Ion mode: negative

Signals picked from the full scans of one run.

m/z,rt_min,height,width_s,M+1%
615.428,17.37,2.1e1,5,-
135.895,17.38,6.9e1,26,-
761.597,17.38,4.9e1,4,-
117.922,17.38,4.7e1,12,-
696.531,17.38,3.1e1,12,-
469.319,17.38,2.9e1,6,-
221.837,17.38,2.2e1,4,-
828.625,17.38,1.9e1,4,-
495.323,17.39,7.2e1,3,-
753.597,17.39,5.0e1,5,-
992.698,17.39,4.3e1,3,-
806.604,17.39,4.1e1,6,-
667.511,17.39,4.1e1,13,-
994.719,17.39,4.0e1,6,-
936.668,17.39,3.6e1,15,-
940.654,17.39,3.4e1,4,-
799.590,17.39,3.3e1,6,-
984.645,17.39,2.9e1,6,-
955.642,17.39,2.2e1,5,-
437.337,17.39,5.8e1,12,-
761.611,17.39,5.0e1,5,-
200.856,17.39,4.5e1,19,-
806.585,17.39,2.8e1,4,-
528.455,17.39,2.7e1,6,-
629.560,17.39,2.2e1,5,-
861.629,17.40,5.7e1,5,-
170.834,17.40,5.4e1,18,-
485.282,17.40,4.8e1,15,-
1033.762,17.40,3.5e1,7,-
960.683,17.40,3.1e1,4,-
848.635,17.40,3.0e1,2,-
858.594,17.40,2.8e1,5,-
169.836,17.40,2.7e1,7,-
870.656,17.40,2.5e1,4,-
711.514,17.41,6.3e1,5,-
1009.720,17.41,5.2e1,5,-
987.619,17.41,3.7e1,7,-
988.636,17.41,3.0e1,13,-
816.608,17.41,2.5e1,7,-
172.831,17.42,3.9e1,14,-
948.670,17.42,3.7e1,9,-
174.831,17.42,1.9e1,13,-
953.644,17.43,4.5e1,4,-
681.527,17.43,4.2e1,9,-
728.517,17.43,2.8e1,5,-
713.181,17.43,1.7e1,5,-
905.681,17.44,7.0e1,3,-
1023.730,17.44,4.1e1,8,-
199.850,17.44,3.1e1,5,-
846.606,17.45,7.0e1,4,-
820.567,17.45,5.8e1,5,-
805.607,17.45,4.1e1,13,-
168.838,17.45,3.2e1,10,-
453.339,17.45,2.9e1,3,-
955.670,17.45,2.9e1,8,-
653.486,17.45,2.5e1,3,-
1017.643,17.45,2.4e1,6,-
623.480,17.45,1.8e1,4,-
925.670,17.45,5.0e1,3,-
994.744,17.45,3.5e1,8,-
857.634,17.45,3.1e1,6,-
529.413,17.45,2.6e1,5,-
1077.762,17.45,1.9e1,4,-
765.596,17.46,4.6e1,8,-
1015.599,17.46,4.5e1,10,-
1033.745,17.46,3.2e1,7,-
942.668,17.46,2.2e1,7,-
672.519,17.46,1.9e1,5,-
123.901,17.46,1.4e1,4,-
479.329,17.47,5.9e1,5,-
773.586,17.47,3.6e1,5,-
936.692,17.47,3.5e1,5,-
737.557,17.47,3.4e1,4,-
958.706,17.47,3.0e1,4,-
293.185,17.47,2.9e1,4,-
1040.551,17.47,1.9e1,8,-
249.154,17.47,1.5e1,3,-
132.902,17.48,2.6e1,6,-
841.599,17.49,3.2e1,4,-
1123.735,17.49,2.6e1,3,-
201.799,17.49,2.0e1,6,-
933.671,17.50,6.0e1,6,-
847.646,17.50,5.0e1,3,-
695.568,17.50,3.0e1,5,-
1010.728,17.50,2.0e1,5,-
892.686,17.50,1.8e1,5,-
879.672,17.50,1.6e1,4,-
782.622,17.50,5.6e1,3,-
795.616,17.50,5.0e1,8,-
1036.725,17.50,4.1e1,15,-
801.571,17.50,3.6e1,7,-
805.598,17.50,3.3e1,5,-
897.648,17.50,3.0e1,4,-
137.893,17.50,3.0e1,34,-
926.657,17.50,2.9e1,4,-
794.629,17.50,1.6e1,5,-
1001.615,17.51,4.9e1,6,-
941.656,17.51,2.3e1,4,-
774.586,17.51,2.3e1,6,-
438.341,17.51,2.2e1,12,-
788.573,17.52,4.1e1,6,-
954.638,17.52,3.6e1,7,-
574.443,17.52,2.0e1,4,-
959.668,17.53,5.1e1,3,-
949.669,17.53,4.3e1,9,-
819.602,17.53,3.4e1,3,-
653.512,17.53,2.7e1,7,-
1113.733,17.53,2.3e1,5,-
406.265,17.53,1.9e1,4,-
810.594,17.53,1.8e1,5,-
135.893,17.54,6.7e1,6,-
482.329,17.54,4.4e1,4,-
1035.730,17.54,4.4e1,17,-
979.691,17.54,3.5e1,9,-
164.838,17.54,3.5e1,7,-
118.900,17.54,3.2e1,17,-
1029.699,17.54,2.4e1,4,-
153.869,17.54,2.0e1,4,-
662.513,17.54,1.6e1,6,-
765.612,17.55,6.6e1,5,-
795.599,17.55,6.3e1,3,-
714.512,17.55,5.1e1,4,-
1003.703,17.55,2.2e1,4,-
855.623,17.55,1.8e1,3,-
842.626,17.55,1.7e1,4,-
992.717,17.56,7.2e1,5,-
939.663,17.56,6.3e1,16,59
705.567,17.56,6.1e1,7,-
727.499,17.56,4.8e1,7,-
1023.716,17.56,4.8e1,8,-
948.675,17.56,4.3e1,2,-
117.923,17.56,4.0e1,23,-
797.607,17.56,3.8e1,5,-
936.677,17.56,3.2e1,4,-
168.835,17.56,3.2e1,3,-
714.500,17.56,5.0e1,4,-
974.656,17.56,3.8e1,7,-
927.662,17.56,3.7e1,4,-
803.557,17.56,3.2e1,4,-
741.522,17.56,2.8e1,3,-
818.586,17.56,2.0e1,9,-
1009.733,17.57,4.5e1,6,-
753.550,17.57,3.1e1,5,-
527.447,17.57,2.7e1,5,-
858.599,17.57,2.3e1,7,-
1077.750,17.57,1.8e1,4,-
530.425,17.58,7.2e1,5,-
682.525,17.58,2.4e1,5,-
933.675,17.59,5.6e1,3,-
971.602,17.59,3.4e1,4,-
963.662,17.59,3.1e1,5,-
775.604,17.59,2.7e1,4,-
993.719,17.60,7.2e1,14,52
935.661,17.60,5.3e1,7,-
1016.621,17.60,5.2e1,12,-
912.666,17.60,3.5e1,11,-
977.665,17.60,2.7e1,6,-
827.588,17.60,2.4e1,7,-
167.839,17.60,2.3e1,6,-
171.832,17.60,1.9e1,4,-
932.684,17.61,6.6e1,12,-
832.613,17.61,4.2e1,9,-
169.834,17.61,3.6e1,7,-
715.509,17.61,3.3e1,3,-
249.153,17.61,1.9e1,10,-
125.930,17.61,1.2e1,5,-
225.799,17.61,6.4e1,6,-
763.601,17.61,3.6e1,4,-
857.620,17.61,2.7e1,4,-
965.665,17.61,2.4e1,9,-
713.170,17.61,1.7e1,10,-
928.670,17.62,3.7e1,5,-
954.660,17.62,3.2e1,8,-
468.321,17.62,2.0e1,5,-
714.512,17.63,5.3e1,6,-
975.657,17.63,4.4e1,6,-
200.857,17.63,4.1e1,6,-
703.518,17.63,3.5e1,6,-
169.839,17.63,3.4e1,9,-
799.586,17.63,2.9e1,6,-
818.611,17.63,1.7e1,6,-
781.621,17.64,7.1e1,5,-
973.653,17.64,6.3e1,12,-
787.574,17.64,6.0e1,2,-
949.660,17.64,4.4e1,5,-
755.577,17.64,3.3e1,8,-
1002.616,17.64,3.2e1,8,-
479.329,17.65,5.5e1,8,-
924.652,17.65,5.4e1,13,-
656.510,17.65,4.4e1,11,-
711.531,17.66,6.9e1,7,-
796.606,17.66,4.9e1,10,-
466.339,17.66,4.6e1,4,-
234.816,17.66,3.9e1,6,-
926.671,17.66,3.6e1,3,-
817.576,17.66,3.4e1,7,-
168.839,17.66,3.3e1,7,-
895.674,17.66,2.9e1,3,-
861.619,17.66,5.6e1,5,-
940.666,17.66,3.8e1,8,90
788.566,17.66,3.8e1,4,-
893.642,17.66,3.1e1,6,-
798.585,17.66,3.1e1,5,-
747.614,17.66,2.2e1,6,-
766.622,17.67,6.6e1,11,-
495.336,17.67,5.0e1,5,-
172.832,17.67,5.0e1,13,-
936.681,17.67,3.8e1,6,-
1014.600,17.67,3.2e1,5,-
164.835,17.67,2.9e1,5,-
857.637,17.67,2.8e1,5,-
1037.734,17.67,2.7e1,3,-
862.593,17.67,2.5e1,5,-
995.727,17.67,2.4e1,4,-
160.844,17.68,6.8e1,5,-
706.573,17.68,4.7e1,5,-
614.445,17.68,4.3e1,3,-
737.537,17.68,3.6e1,4,-
967.670,17.68,2.4e1,5,-
171.835,17.68,2.0e1,5,-
820.558,17.69,7.1e1,10,-
1022.732,17.69,6.9e1,10,-
629.457,17.69,5.0e1,4,-
958.680,17.69,4.9e1,9,-
803.576,17.69,3.9e1,7,-
876.674,17.69,3.8e1,5,-
934.662,17.69,3.3e1,3,-
1055.596,17.69,2.9e1,4,-
822.580,17.69,2.6e1,2,-
647.408,17.69,2.1e1,5,-
961.632,17.70,4.7e1,7,-
782.630,17.70,3.7e1,7,-
954.678,17.70,2.6e1,9,-
599.533,17.70,1.3e1,4,-
927.665,17.71,4.8e1,7,-
769.611,17.71,3.5e1,4,-
1012.587,17.71,3.0e1,6,-
263.162,17.72,7.2e1,4,-
779.632,17.72,6.4e1,10,-
831.620,17.72,5.3e1,3,-
988.633,17.72,5.0e1,4,80
843.620,17.72,3.1e1,7,-
1016.631,17.72,2.7e1,4,-
834.641,17.72,1.6e1,5,-
467.323,17.72,7.3e1,7,34
781.613,17.72,5.9e1,7,-
821.565,17.72,5.2e1,5,-
861.640,17.72,4.7e1,4,-
833.622,17.72,3.7e1,5,-
986.627,17.72,3.5e1,6,-
846.623,17.73,5.4e1,11,-
695.539,17.73,3.3e1,4,-
1006.712,17.73,1.9e1,4,-
655.501,17.74,7.0e1,7,-
1022.722,17.74,6.0e1,5,-
898.668,17.74,3.3e1,11,-
644.453,17.74,1.5e1,5,-
859.635,17.75,6.5e1,4,-
715.512,17.75,3.9e1,4,-
884.672,17.75,3.1e1,4,-
153.869,17.75,2.4e1,8,-
831.607,17.76,6.8e1,4,-
263.165,17.76,6.6e1,5,-
933.668,17.76,5.6e1,4,65
791.572,17.76,3.0e1,5,-
1071.588,17.76,2.8e1,5,-
618.958,17.76,2.4e1,5,-
645.522,17.76,2.1e1,3,-
264.168,17.76,2.1e1,7,-
748.596,17.76,2.0e1,3,-
265.152,17.76,1.5e1,3,-
875.662,17.77,6.6e1,3,-
727.486,17.77,2.8e1,4,-
999.576,17.77,2.3e1,4,-
466.348,17.77,5.1e1,3,-
437.341,17.77,4.4e1,5,-
200.855,17.77,4.2e1,2,-
788.597,17.77,2.6e1,4,-
794.612,17.78,5.5e1,7,-
927.673,17.78,4.5e1,4,-
1001.606,17.78,3.2e1,4,-
855.618,17.79,1.7e1,3,-
157.932,17.82,4.3e1,2,-
254.804,17.84,5.5e1,3,-
198.812,17.86,7.3e1,3,-
288.717,17.86,6.9e1,3,-
163.845,17.86,6.5e1,9,-
126.979,17.87,1.4e1,3,-
271.738,17.88,6.9e1,2,-
302.715,17.88,6.5e1,4,-
200.805,17.88,2.7e1,4,-
114.945,17.88,1.7e1,5,-
277.768,17.89,6.8e1,4,-
176.832,17.89,5.6e1,5,-
312.742,17.89,5.1e1,4,-
281.762,17.89,3.2e1,3,-
235.775,17.89,2.4e1,7,-
392.702,17.89,1.6e1,4,-
279.764,17.91,6.6e1,3,-
129.869,17.91,3.5e1,3,-
115.922,17.91,2.3e1,6,-
287.798,17.92,6.0e1,6,-
157.861,17.92,2.0e1,4,-
165.844,17.93,1.7e1,7,-
381.739,17.93,1.5e1,4,-
172.867,17.94,4.1e1,2,-
326.764,17.94,3.1e1,5,-
117.931,17.94,2.0e1,7,-
592.638,17.94,1.0e1,5,-
136.872,17.94,6.8e1,7,-
138.871,17.94,4.8e1,9,-
324.766,17.94,4.6e1,3,-
135.903,17.94,4.3e1,7,-
245.804,17.94,3.8e1,6,-
198.812,17.94,2.0e1,3,-
170.873,17.95,4.4e1,7,-
659.581,17.95,2.1e1,2,-
297.827,17.96,6.4e1,7,-
253.838,17.96,6.1e1,7,-
480.719,17.96,2.5e1,4,-
699.627,17.97,1.7e1,5,-
208.838,17.98,3.1e1,4,-
182.897,17.98,3.1e1,5,-
568.676,17.98,2.7e1,4,-
172.874,17.98,2.6e1,5,-
342.824,17.98,2.1e1,5,-
494.707,17.98,1.9e1,4,-
270.865,17.98,1.4e1,3,-
482.690,17.98,1.3e1,5,-
794.531,17.99,1.9e1,3,-
136.908,17.99,6.5e1,13,-
435.728,17.99,3.3e1,4,-
515.677,17.99,2.9e1,4,-
290.793,17.99,2.5e1,3,-
186.875,17.99,2.1e1,6,-
730.547,17.99,1.4e1,5,-
479.703,17.99,1.3e1,4,-
420.784,18.00,3.6e1,5,-
523.687,18.00,2.9e1,3,-
459.737,18.00,2.0e1,4,-
102.912,18.00,1.7e1,11,-
675.590,18.00,1.6e1,5,-
673.612,18.01,2.6e1,4,-
537.706,18.01,2.6e1,7,-
364.798,18.01,2.5e1,7,-
706.580,18.01,1.8e1,9,-
597.665,18.01,1.3e1,5,-
163.842,18.02,2.9e1,2,-
138.908,18.02,2.7e1,7,-
262.858,18.03,6.8e1,2,-
103.919,18.03,2.8e1,9,-
164.846,18.03,2.3e1,5,-
188.891,18.03,1.7e1,4,-
691.607,18.03,1.5e1,4,-
572.661,18.03,1.1e1,4,-
217.861,18.04,7.0e1,22,-
307.853,18.04,7.0e1,5,-
173.870,18.04,6.4e1,14,-
379.784,18.04,3.5e1,6,-
334.782,18.04,3.5e1,4,-
453.780,18.04,3.3e1,11,-
335.795,18.04,2.4e1,6,-
607.672,18.04,2.3e1,5,-
455.762,18.04,2.1e1,4,-
626.652,18.04,2.1e1,6,-
527.692,18.04,1.9e1,3,-
552.669,18.04,1.6e1,4,-
742.575,18.04,1.2e1,5,-
800.544,18.04,1.0e1,5,-
218.867,18.05,5.6e1,13,-
253.836,18.05,4.2e1,4,-
451.730,18.05,2.0e1,5,-
117.934,18.05,1.7e1,10,-
447.724,18.05,1.7e1,5,-
570.697,18.05,6.0e1,8,20
525.703,18.05,4.2e1,9,-
642.648,18.05,2.4e1,6,-
436.720,18.05,1.4e1,5,-
174.876,18.06,3.7e1,17,-
755.535,18.06,1.6e1,3,-
634.600,18.06,9.9e0,7,-
630.608,18.07,1.0e1,5,-
424.789,18.08,3.5e1,8,-
101.942,18.08,1.8e1,4,-
595.639,18.08,9.1e0,4,-
145.931,18.09,4.3e1,14,-
469.770,18.09,3.4e1,5,-
638.648,18.09,1.4e1,5,-
646.625,18.10,1.8e1,4,-
130.883,18.10,1.7e1,5,-
163.840,18.10,1.5e1,4,-
572.697,18.10,1.3e1,7,-
126.884,18.11,2.9e1,6,-
364.799,18.11,2.6e1,8,-
129.881,18.11,2.4e1,8,-
615.697,18.11,2.1e1,7,-
103.921,18.12,2.1e1,15,-
496.717,18.12,2.1e1,6,-
605.651,18.13,1.9e1,6,-
305.856,18.13,1.5e1,5,-
